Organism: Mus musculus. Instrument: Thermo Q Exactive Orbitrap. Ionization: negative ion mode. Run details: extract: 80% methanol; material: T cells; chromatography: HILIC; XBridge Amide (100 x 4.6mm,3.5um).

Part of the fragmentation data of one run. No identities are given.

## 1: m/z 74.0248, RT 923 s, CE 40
{"data": [[51.7144, 1.3], [57.9933, 7.5], [63.2033, 1.5], [65.1730, 1.2], [72.3349, 1.5], [74.0250, 100.0]]}

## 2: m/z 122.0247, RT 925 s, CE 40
{"data": [[78.0351, 100.0], [122.0248, 30.4]]}

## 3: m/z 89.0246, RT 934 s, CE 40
{"data": [[89.0246, 100.0]]}

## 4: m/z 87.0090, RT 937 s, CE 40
{"data": [[56.6953, 7.0], [61.2192, 8.2], [64.2959, 7.6], [68.2372, 7.6], [70.0981, 8.2], [78.6346, 7.5], [87.0090, 100.0]]}

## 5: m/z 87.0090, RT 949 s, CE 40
{"data": [[57.3907, 8.6], [59.2893, 7.4], [62.9481, 8.5], [64.5008, 9.4], [75.7198, 7.7], [75.8306, 8.9], [87.0090, 100.0]]}

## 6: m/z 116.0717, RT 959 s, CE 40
{"data": [[66.9282, 1.7], [116.0717, 100.0]]}

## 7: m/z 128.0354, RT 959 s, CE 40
{"data": [[50.3810, 2.7], [56.1150, 2.8], [67.4844, 3.4], [70.2657, 2.8], [70.3511, 2.5], [79.2804, 3.7], [86.3899, 3.0], [96.6454, 2.8], [128.0354, 100.0]]}

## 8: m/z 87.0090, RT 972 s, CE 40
{"data": [[87.0090, 100.0], [87.0939, 12.8]]}

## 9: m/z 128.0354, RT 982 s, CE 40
{"data": [[51.4434, 2.3], [62.1115, 2.9], [68.6171, 2.7], [72.9509, 2.5], [124.5064, 2.6], [128.0353, 100.0]]}

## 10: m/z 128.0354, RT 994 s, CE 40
{"data": [[63.2479, 3.3], [85.7859, 3.6], [93.4775, 2.9], [128.0353, 100.0]]}

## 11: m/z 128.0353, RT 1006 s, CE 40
{"data": [[51.8958, 2.9], [85.0303, 3.4], [128.0353, 100.0]]}

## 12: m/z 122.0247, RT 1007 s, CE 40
{"data": [[78.0351, 100.0], [122.0247, 28.1]]}

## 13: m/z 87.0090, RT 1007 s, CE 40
{"data": [[87.0090, 100.0], [87.0453, 11.2]]}

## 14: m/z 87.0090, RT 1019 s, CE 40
{"data": [[50.2601, 8.7], [55.7964, 8.5], [56.2166, 10.3], [65.1012, 9.5], [65.8048, 9.4], [72.6638, 9.2], [87.0090, 100.0]]}

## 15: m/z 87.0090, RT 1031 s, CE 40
{"data": [[77.0715, 8.7], [87.0090, 100.0]]}

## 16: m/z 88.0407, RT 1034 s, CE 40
{"data": [[59.0135, 5.0], [67.9514, 1.3], [71.0139, 22.2], [72.9931, 3.0], [88.0406, 100.0]]}

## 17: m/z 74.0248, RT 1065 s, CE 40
{"data": [[57.9932, 7.5], [74.0248, 100.0]]}

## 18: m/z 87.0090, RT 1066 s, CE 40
{"data": [[53.9759, 8.6], [55.0348, 7.7], [87.0089, 100.0]]}

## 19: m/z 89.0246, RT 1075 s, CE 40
{"data": [[79.7078, 2.2], [89.0247, 100.0]]}

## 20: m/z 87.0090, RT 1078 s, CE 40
{"data": [[60.6236, 9.4], [60.8310, 12.3], [87.0090, 100.0]]}

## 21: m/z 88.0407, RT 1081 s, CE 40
{"data": [[59.0137, 4.6], [63.0855, 1.3], [71.0139, 23.3], [72.9933, 2.6], [88.0406, 100.0]]}

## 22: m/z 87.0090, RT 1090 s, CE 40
{"data": [[50.5548, 7.9], [54.9320, 6.7], [55.4431, 7.3], [82.1566, 8.2], [87.0090, 100.0]]}

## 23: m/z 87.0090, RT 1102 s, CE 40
{"data": [[53.2576, 9.2], [87.0090, 100.0]]}

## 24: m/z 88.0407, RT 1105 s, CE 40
{"data": [[59.0136, 5.9], [67.0693, 1.2], [71.0139, 22.5], [72.9930, 2.4], [88.0406, 100.0]]}

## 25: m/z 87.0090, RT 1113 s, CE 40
{"data": [[50.8428, 7.2], [52.5935, 6.5], [60.6312, 7.1], [71.7343, 7.1], [83.0262, 9.0], [87.0091, 100.0]]}

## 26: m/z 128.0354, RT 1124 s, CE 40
{"data": [[67.0584, 3.3], [82.0302, 5.1], [128.0354, 100.0]]}

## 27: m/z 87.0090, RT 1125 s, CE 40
{"data": [[53.0982, 9.2], [63.5135, 10.1], [68.7816, 10.7], [87.0090, 100.0]]}

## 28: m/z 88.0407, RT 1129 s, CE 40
{"data": [[59.0136, 8.5], [71.0139, 25.3], [72.9931, 3.2], [88.0407, 100.0]]}

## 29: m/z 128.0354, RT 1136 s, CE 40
{"data": [[51.4514, 2.6], [61.3726, 2.8], [75.6887, 2.7], [88.3967, 2.9], [91.5479, 3.1], [128.0353, 100.0]]}

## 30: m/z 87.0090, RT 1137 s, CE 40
{"data": [[50.1330, 8.2], [53.1032, 8.6], [54.3675, 8.0], [57.1612, 8.4], [87.0089, 100.0]]}

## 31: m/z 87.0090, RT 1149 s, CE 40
{"data": [[57.0165, 7.1], [72.0370, 7.4], [83.8763, 8.0], [87.0090, 100.0]]}

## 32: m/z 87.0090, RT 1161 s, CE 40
{"data": [[59.0137, 9.2], [59.2741, 7.7], [66.5590, 8.7], [74.2579, 7.8], [84.7263, 8.5], [87.0090, 100.0]]}

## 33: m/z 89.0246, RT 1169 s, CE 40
{"data": [[74.5576, 2.0], [89.0247, 100.0]]}

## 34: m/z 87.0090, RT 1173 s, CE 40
{"data": [[54.5291, 6.4], [54.6889, 7.5], [55.4938, 7.5], [87.0089, 100.0]]}

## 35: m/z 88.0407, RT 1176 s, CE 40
{"data": [[59.0137, 9.1], [64.9069, 1.2], [71.0139, 26.1], [72.9929, 1.5], [88.0407, 100.0]]}

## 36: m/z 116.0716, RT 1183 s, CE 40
{"data": [[84.2325, 2.2], [116.0717, 100.0]]}

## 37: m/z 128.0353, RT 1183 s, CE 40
{"data": [[51.8910, 2.6], [88.3965, 2.9], [107.4860, 3.1], [112.7960, 3.8], [118.2359, 3.3], [128.0354, 100.0]]}

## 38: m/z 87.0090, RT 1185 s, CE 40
{"data": [[50.7345, 7.2], [53.2551, 6.9], [55.5725, 8.9], [59.5612, 6.7], [66.1126, 7.2], [66.2217, 7.7], [68.0473, 7.6], [87.0090, 100.0]]}

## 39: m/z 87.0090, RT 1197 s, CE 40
{"data": [[69.6950, 9.2], [87.0091, 100.0]]}

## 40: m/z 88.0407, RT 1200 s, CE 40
{"data": [[59.0137, 11.4], [71.0139, 29.4], [72.9931, 3.3], [88.0406, 100.0]]}

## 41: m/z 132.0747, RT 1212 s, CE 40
{"data": [[87.1063, 27.0], [91.0555, 100.0], [107.0360, 76.1], [115.0208, 40.9], [116.0715, 34.8], [127.1418, 28.6]]}

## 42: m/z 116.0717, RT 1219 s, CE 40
{"data": [[57.1629, 2.6], [116.0718, 100.0]]}

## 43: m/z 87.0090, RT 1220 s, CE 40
{"data": [[86.1783, 8.2], [87.0091, 100.0]]}

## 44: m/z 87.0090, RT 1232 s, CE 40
{"data": [[87.0090, 100.0]]}

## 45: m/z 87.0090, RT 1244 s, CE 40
{"data": [[50.5835, 6.1], [57.9634, 6.3], [58.2637, 7.0], [69.1133, 7.2], [87.0090, 100.0]]}

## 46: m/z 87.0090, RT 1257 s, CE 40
{"data": [[50.6239, 6.6], [56.2328, 6.3], [60.9629, 7.6], [72.1993, 6.5], [77.0850, 6.9], [87.0090, 100.0]]}

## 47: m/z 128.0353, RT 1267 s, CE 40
{"data": [[50.0935, 2.5], [60.6367, 2.8], [62.7225, 3.0], [84.4542, 3.0], [116.1050, 3.1], [128.0354, 100.0]]}

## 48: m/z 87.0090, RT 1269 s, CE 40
{"data": [[51.7131, 8.5], [56.7627, 8.5], [60.1361, 8.5], [64.5214, 8.9], [65.4281, 8.5], [82.3435, 10.8], [87.0089, 100.0]]}

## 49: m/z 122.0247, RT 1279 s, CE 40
{"data": [[78.0351, 100.0], [122.0248, 44.6]]}

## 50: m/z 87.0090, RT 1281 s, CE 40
{"data": [[53.7304, 7.4], [57.2955, 8.0], [59.6432, 8.2], [70.6248, 10.4], [74.4915, 10.5], [87.0090, 100.0]]}

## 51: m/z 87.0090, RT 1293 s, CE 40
{"data": [[63.6207, 9.7], [79.0452, 10.7], [80.9388, 12.1], [87.0091, 100.0]]}

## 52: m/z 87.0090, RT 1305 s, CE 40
{"data": [[52.2989, 8.3], [87.0089, 100.0]]}

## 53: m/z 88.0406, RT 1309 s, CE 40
{"data": [[59.0136, 10.2], [59.0314, 3.6], [71.0139, 41.0], [72.9930, 6.3], [88.0406, 100.0]]}

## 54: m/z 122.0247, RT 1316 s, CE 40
{"data": [[60.0170, 6.1], [78.0351, 100.0], [94.0299, 5.1], [97.8844, 3.6], [122.0247, 53.4]]}

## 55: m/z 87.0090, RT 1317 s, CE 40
{"data": [[50.1486, 12.0], [58.7709, 11.0], [87.0090, 100.0]]}

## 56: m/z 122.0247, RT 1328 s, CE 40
{"data": [[73.9951, 3.9], [78.0351, 100.0], [94.0298, 9.0], [122.0247, 56.7]]}

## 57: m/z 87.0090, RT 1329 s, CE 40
{"data": [[51.3885, 8.3], [58.5134, 11.8], [62.7331, 9.6], [63.2842, 10.6], [71.4186, 10.2], [82.0027, 12.5], [87.0089, 100.0]]}

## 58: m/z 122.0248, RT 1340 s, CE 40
{"data": [[67.0513, 3.3], [74.8876, 3.8], [78.0351, 100.0], [94.0298, 5.9], [122.0246, 56.8]]}

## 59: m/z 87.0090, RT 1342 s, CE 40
{"data": [[53.8264, 8.3], [78.9941, 10.4], [87.0091, 100.0]]}

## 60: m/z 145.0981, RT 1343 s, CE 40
{"data": [[101.0606, 8.8], [145.0983, 100.0]]}
